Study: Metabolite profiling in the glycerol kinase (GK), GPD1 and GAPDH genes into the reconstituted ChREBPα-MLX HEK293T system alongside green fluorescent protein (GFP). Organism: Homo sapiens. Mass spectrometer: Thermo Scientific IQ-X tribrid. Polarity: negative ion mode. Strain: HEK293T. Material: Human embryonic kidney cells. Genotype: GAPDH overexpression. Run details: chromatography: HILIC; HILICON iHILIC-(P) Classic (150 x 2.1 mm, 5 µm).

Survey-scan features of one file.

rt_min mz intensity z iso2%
4.24 85.029 2.5e4 - -
4.24 137.940 2.2e4 - -
4.24 374.120 2.0e4 - -
4.24 317.044 1.8e4 - -
4.24 343.097 1.7e4 - -
4.24 110.025 1.6e4 - -
4.24 77.970 1.6e4 - -
4.24 100.040 1.4e4 - -
4.24 84.009 1.3e4 - -
4.26 295.034 1.9e5 1 5
4.26 464.182 1.3e5 1 -
4.26 265.148 1.2e5 1 -
4.26 227.960 8.5e4 - -
4.26 165.991 6.3e4 - -
4.26 388.116 5.8e4 1 -
4.26 247.093 5.5e4 - -
4.26 328.045 4.4e4 - -
4.26 224.093 4.2e4 - -
4.26 485.192 3.8e4 - -
4.26 96.009 3.2e4 - -
4.26 93.034 2.7e4 - -
4.26 355.127 2.5e4 - -
4.26 157.123 1.9e4 - -
4.26 483.176 1.7e4 - -
4.26 406.183 1.6e4 - -
4.26 245.078 1.5e4 - -
4.26 406.087 1.3e4 - -
4.29 176.002 8.9e4 - -
4.29 253.050 7.5e4 - -
4.29 119.035 5.6e4 - -
4.29 330.130 2.5e4 - -
4.29 405.092 1.4e4 - -
4.29 302.000 1.3e4 - -
4.34 560.212 5.5e4 1 -
4.34 150.017 5.1e4 - -
4.34 173.082 4.9e4 - -
4.34 159.066 1.9e4 - -
4.36 189.040 1.5e5 1 -
4.36 435.173 2.1e4 - -
4.36 384.081 1.6e4 - -
4.36 250.108 1.4e4 - -
4.36 540.204 1.4e4 - -
4.36 360.071 1.3e4 - -
4.36 202.108 1.3e4 - -
4.38 199.072 8.1e4 1 -
4.38 196.073 4.3e4 - -
4.38 493.137 2.5e4 - -
4.38 218.080 2.1e4 - -
4.38 173.093 1.8e4 - -
4.38 477.163 1.3e4 - -
4.41 244.063 7.8e4 1 -
4.41 297.070 2.4e4 - -
4.43 301.085 1.6e5 1 12
4.43 84.045 1.3e5 1 -
4.43 72.045 1.1e5 - -
4.43 75.009 7.6e4 - -
4.43 230.048 5.9e4 - -
4.43 300.088 4.1e4 - -
4.43 313.044 4.0e4 - -
4.43 422.100 2.6e4 - -
4.43 243.067 2.4e4 - -
4.43 274.074 2.2e4 - -
4.43 229.051 1.5e4 - -
4.43 173.026 1.5e4 - -
4.43 406.126 1.4e4 - -
4.46 135.066 2.0e4 - -
4.48 304.084 6.8e4 - -
4.48 146.039 6.1e4 - -
4.48 692.321 5.9e4 1 18
4.48 173.057 4.6e4 - -
4.48 201.113 2.2e4 - -
4.48 128.021 2.1e4 - -
4.48 144.103 1.8e4 - -
4.48 277.122 1.4e4 - -
4.51 128.031 1.3e5 - -
4.51 128.029 1.2e5 - -
4.51 192.066 5.2e4 - -
4.51 193.072 4.3e4 - -
4.51 72.009 3.0e4 - -
4.51 307.084 2.8e4 - -
4.51 129.019 1.9e4 - -
4.51 178.815 1.4e4 - -
4.53 218.103 1.9e5 1 -
4.53 190.072 8.2e4 - -
4.53 247.063 5.6e4 - -
4.53 273.958 4.8e4 - -
4.53 271.960 4.4e4 - -
4.53 73.029 4.2e4 - -
4.53 165.069 3.4e4 - -
4.53 222.765 2.7e4 - -
4.53 224.763 1.9e4 - -
4.53 166.018 1.8e4 - -
4.53 209.959 1.8e4 - -
4.53 300.027 1.7e4 - -
4.56 164.078 1.0e5 - -
4.56 268.996 4.5e4 - -
4.56 140.919 4.3e4 - -
4.56 185.057 4.0e4 - -
4.56 266.998 3.8e4 - -
4.56 169.062 1.4e4 - -
4.56 207.961 1.3e4 - -
4.56 298.029 1.3e4 - -
4.56 169.849 1.3e4 - -
4.56 425.171 1.3e4 - -
4.58 112.986 1.3e5 - -
4.58 142.917 4.7e4 - -
4.58 283.068 2.6e4 - -
4.58 145.050 1.5e4 - -
4.58 178.844 1.4e4 - -
4.61 225.972 6.7e4 - -
4.61 266.741 1.3e4 - -
4.63 227.970 6.9e4 - -
4.63 113.061 1.5e4 - -
4.66 275.047 2.3e4 - -
4.68 282.993 1.0e5 1 101
4.68 441.166 4.4e4 1 -
4.68 135.066 2.1e4 - -
4.68 185.022 1.8e4 - -
4.68 259.073 1.6e4 - -
4.68 190.054 1.3e4 - -
4.71 173.057 9.7e4 1 -
4.71 176.072 3.1e4 1 -
4.71 310.096 3.1e4 - -
4.71 217.073 1.4e4 - -
4.73 157.025 1.7e5 - -
4.76 155.046 3.1e4 - -
4.76 129.019 1.6e4 - -
4.81 146.052 7.1e4 - -
4.81 146.054 4.9e4 - -
4.81 514.672 2.6e4 2 -
4.81 146.056 2.0e4 - -
4.84 126.905 8.5e4 - -
4.84 254.698 2.1e4 - -
4.84 278.124 1.8e4 - -
4.86 146.049 9.7e4 1 -
4.86 501.665 3.2e4 2 -
4.86 165.019 3.0e4 - -
4.86 96.977 2.3e4 - -
4.86 245.971 1.8e4 - -
4.86 116.928 1.2e4 - -
4.89 76.970 1.1e5 - -
4.89 166.054 9.1e4 1 -
4.89 140.996 4.8e4 - -
4.89 116.959 4.6e4 - -
4.89 170.997 4.3e4 - -
4.89 121.029 3.3e4 - -
4.89 123.902 2.4e4 - -
4.89 184.002 2.2e4 - -
4.89 168.028 1.7e4 - -
4.89 331.055 1.7e4 - -
4.89 315.081 1.6e4 - -
4.89 500.657 1.3e4 2 -
4.91 194.906 3.4e4 - -
4.97 487.649 3.5e4 2 -
4.99 389.125 3.3e4 1 -
4.99 130.099 1.7e4 - -
4.99 166.018 1.5e4 - -
4.99 130.102 1.4e4 - -
4.99 130.073 1.3e4 - -
5.02 158.082 1.0e5 1 -
5.02 101.024 7.7e4 - -
5.02 146.051 7.3e4 - -
5.02 71.014 2.1e4 - -
5.02 344.067 2.0e4 - -
5.02 276.089 1.2e4 - -
5.04 225.024 3.0e4 - -
5.04 152.023 2.4e4 - -
5.04 108.020 2.1e4 - -
5.07 267.073 5.2e4 1 -
5.07 269.054 2.3e4 - -
5.07 151.029 2.2e4 - -
5.09 298.079 5.0e4 1 -
5.09 178.072 4.9e4 - -
5.12 104.035 9.0e4 - -
5.12 102.056 4.3e4 - -
5.12 152.048 3.6e4 - -
5.12 171.066 3.5e4 - -
5.14 140.072 1.6e4 - -
5.14 113.061 1.3e4 - -
5.19 134.074 4.2e4 - -
5.19 202.108 1.6e4 - -
5.19 136.071 1.4e4 - -
5.19 178.064 1.3e4 - -
5.22 139.051 1.5e5 1 -
5.22 190.072 6.0e4 1 9
5.22 228.010 4.4e4 - -
5.22 230.007 1.7e4 - -
5.22 195.044 1.3e4 - -
5.25 184.098 1.5e5 1 -
5.25 256.094 5.3e4 1 -
5.25 159.077 3.1e4 - -
5.25 685.200 1.6e4 - -
5.25 130.098 1.5e4 - -
5.25 376.151 1.3e4 - -
5.27 169.834 1.1e5 - -
5.27 167.836 8.5e4 - -
5.27 158.082 6.3e4 1 -
5.27 171.831 5.6e4 - -
5.27 131.084 3.1e4 - -
5.27 173.829 1.4e4 - -
5.30 130.093 8.3e4 1 45
5.30 321.109 5.7e4 - -
5.30 266.089 3.5e4 - -
5.30 302.066 2.9e4 - -
5.30 275.104 2.5e4 - -
5.30 199.038 1.6e4 - -
5.30 307.130 1.4e4 - -
5.30 327.102 1.2e4 - -
5.32 268.901 4.2e4 - -
5.32 364.151 1.5e4 - -
5.35 185.093 6.3e4 1 -
5.35 215.103 5.8e4 1 -
5.35 286.069 2.0e4 - -
5.35 270.898 1.8e4 - -
5.35 416.149 1.7e4 - -
5.35 292.103 1.6e4 - -
5.37 215.033 1.5e5 1 34
5.37 287.125 4.3e4 - -
5.37 170.997 3.9e4 - -
5.37 187.076 3.5e4 - -
5.37 322.114 3.2e4 - -
5.37 738.341 2.9e4 1 -
5.37 187.082 2.1e4 - -
5.37 130.084 1.9e4 - -
5.37 143.082 1.8e4 - -
5.37 170.046 1.8e4 - -
5.37 361.007 1.5e4 - -
5.37 273.145 1.3e4 - -
5.37 236.079 1.3e4 - -
5.37 317.135 1.3e4 - -
5.40 169.062 7.9e4 1 -
5.40 145.062 7.4e4 - -
5.40 127.051 5.4e4 - -
5.40 125.072 3.3e4 - -
5.40 148.049 2.2e4 - -
5.40 221.033 2.0e4 - -
5.40 322.077 1.7e4 - -
5.40 237.055 1.6e4 - -
5.40 400.054 1.4e4 - -
5.40 308.186 1.3e4 - -
5.40 188.069 1.3e4 - -
5.42 265.148 9.4e4 1 5
5.42 189.088 7.0e4 - -
5.42 241.119 4.1e4 1 23
5.42 100.040 3.3e4 - -
5.42 201.053 3.2e4 - -
5.42 170.833 2.5e4 - -
5.42 417.179 2.4e4 - -
5.42 87.045 1.9e4 - -
5.42 168.836 1.8e4 - -
5.42 172.830 1.6e4 - -
5.42 96.977 1.3e4 - -
5.45 229.048 1.9e5 1 34
5.45 246.109 1.4e5 1 -
5.45 237.124 1.1e5 1 -
5.45 219.098 6.4e4 1 -
5.45 160.007 5.0e4 - -
5.45 184.020 5.0e4 - -
5.45 260.096 3.7e4 1 -
5.45 258.075 3.0e4 - -
5.45 206.067 2.7e4 - -
5.45 160.061 2.5e4 - -
5.45 215.056 2.4e4 - -
5.45 376.118 2.2e4 - -
5.45 327.181 2.2e4 - -
5.45 194.906 2.0e4 - -
5.45 186.017 2.0e4 - -
5.45 313.151 1.7e4 - -
5.45 375.023 1.6e4 - -
5.45 297.045 1.5e4 - -
5.45 253.094 1.4e4 - -
5.45 242.103 1.3e4 - -
5.47 330.167 8.5e4 1 -
5.47 304.115 4.7e4 1 -
5.47 116.017 3.6e4 - -
5.47 309.112 3.1e4 - -
5.47 402.134 2.8e4 - -
5.47 158.028 2.6e4 - -
5.47 293.176 1.7e4 - -
5.47 309.170 1.7e4 - -
5.47 238.108 1.6e4 - -
5.47 155.057 1.5e4 - -
5.47 272.150 1.5e4 - -
5.47 245.103 1.4e4 - -
5.47 213.994 1.3e4 - -
5.47 345.141 1.3e4 - -
5.50 190.054 1.1e5 1 -
5.50 178.018 3.0e4 - -
5.50 234.098 1.4e4 - -
5.50 166.051 1.3e4 - -
5.52 411.127 1.2e5 1 -
5.52 265.094 1.2e5 1 -
5.52 87.056 3.8e4 - -
5.52 293.114 3.4e4 1 -
5.52 204.064 2.7e4 - -
5.52 392.167 2.1e4 - -
5.55 418.183 1.9e5 1 -
5.55 259.130 1.0e5 1 -
5.55 184.098 9.1e4 1 -
5.55 129.067 5.5e4 - -
5.55 454.159 4.1e4 1 37
5.55 203.076 4.1e4 1 103
5.55 199.072 2.8e4 - -
5.55 249.055 2.2e4 - -
5.55 343.114 1.9e4 - -
5.55 173.063 1.7e4 - -
5.57 278.055 1.6e5 1 34
5.57 330.919 7.1e4 1 42
5.57 671.326 4.1e4 1 -
5.57 306.076 2.7e4 - -
5.57 242.078 1.9e4 - -
5.57 301.140 1.8e4 - -
5.57 342.167 1.7e4 - -
5.57 756.297 1.5e4 - -
5.57 212.023 1.4e4 - -
5.57 239.003 1.3e4 - -
5.57 116.050 1.2e4 - -
5.60 153.030 1.3e5 1 -
5.60 312.908 1.0e5 1 42
5.60 287.125 9.0e4 1 -
5.60 239.059 7.6e4 1 31
5.60 185.022 7.4e4 - -
5.60 283.105 6.0e4 - -
5.60 277.015 5.3e4 - -
5.60 274.104 4.9e4 - -
5.60 135.945 4.7e4 - -
5.60 176.056 4.6e4 - -
5.60 336.898 4.0e4 1 -
5.60 447.209 3.8e4 1 -
5.60 248.054 3.3e4 - -
5.60 276.931 2.8e4 - -
5.60 236.060 2.7e4 - -
5.60 154.975 2.6e4 - -
5.60 279.012 2.4e4 - -
5.60 275.104 2.4e4 - -
5.60 261.041 2.1e4 - -
5.60 196.065 1.9e4 - -
5.60 343.162 1.7e4 - -
5.60 329.146 1.5e4 - -
5.60 350.947 1.3e4 - -
5.60 183.041 1.3e4 - -
5.60 347.036 1.3e4 - -
5.62 230.103 1.7e5 1 -
5.62 92.928 1.6e5 - -
5.62 158.082 1.3e5 1 -
5.62 209.934 1.1e5 1 42
5.62 244.094 1.1e5 1 -
5.62 188.093 9.9e4 - -
5.62 172.958 9.6e4 - -
5.62 246.057 9.4e4 - -
5.62 180.033 8.9e4 - -
5.62 169.098 8.2e4 1 -
5.62 198.954 7.8e4 - -
5.62 78.959 7.4e4 - -
5.62 132.946 4.9e4 - -
5.62 201.088 4.0e4 - -
5.62 114.020 3.8e4 - -
5.62 252.941 3.7e4 - -
5.62 258.921 3.3e4 - -
5.62 314.101 3.2e4 - -
5.62 180.052 3.1e4 - -
5.62 311.912 2.6e4 - -
5.62 234.931 2.4e4 - -
5.62 263.088 1.9e4 - -
5.62 154.947 1.9e4 - -
5.62 329.922 1.8e4 - -
5.62 197.958 1.8e4 - -
5.62 228.099 1.7e4 - -
5.62 187.019 1.6e4 - -
5.62 254.938 1.6e4 - -
5.62 225.099 1.6e4 - -
5.62 142.087 1.5e4 - -
5.62 231.124 1.3e4 - -
5.65 174.947 3.1e4 - -
5.65 363.141 2.4e4 - -
5.65 211.109 2.4e4 - -
5.65 289.140 1.4e4 - -
5.65 158.093 1.2e4 - -
5.68 269.054 1.5e5 1 32
5.68 141.067 4.5e4 - -
5.68 109.041 2.8e4 - -
5.68 216.087 2.7e4 - -
5.68 143.046 2.4e4 - -
5.68 356.182 1.4e4 - -
5.70 190.018 2.4e4 - -
5.70 165.837 1.9e4 - -
5.70 319.045 1.7e4 - -
5.73 94.925 1.2e5 - -
5.73 296.007 4.7e4 1 -
5.73 283.068 4.5e4 - -
5.73 373.984 2.6e4 1 -
5.73 96.922 2.1e4 - -
5.73 128.892 2.1e4 - -
5.73 163.840 1.7e4 - -
5.73 242.114 1.7e4 - -
5.73 134.943 1.5e4 - -
5.75 130.889 2.2e4 - -
5.75 295.011 1.2e4 - -
5.78 259.075 1.4e4 - -
5.78 72.943 1.4e4 - -
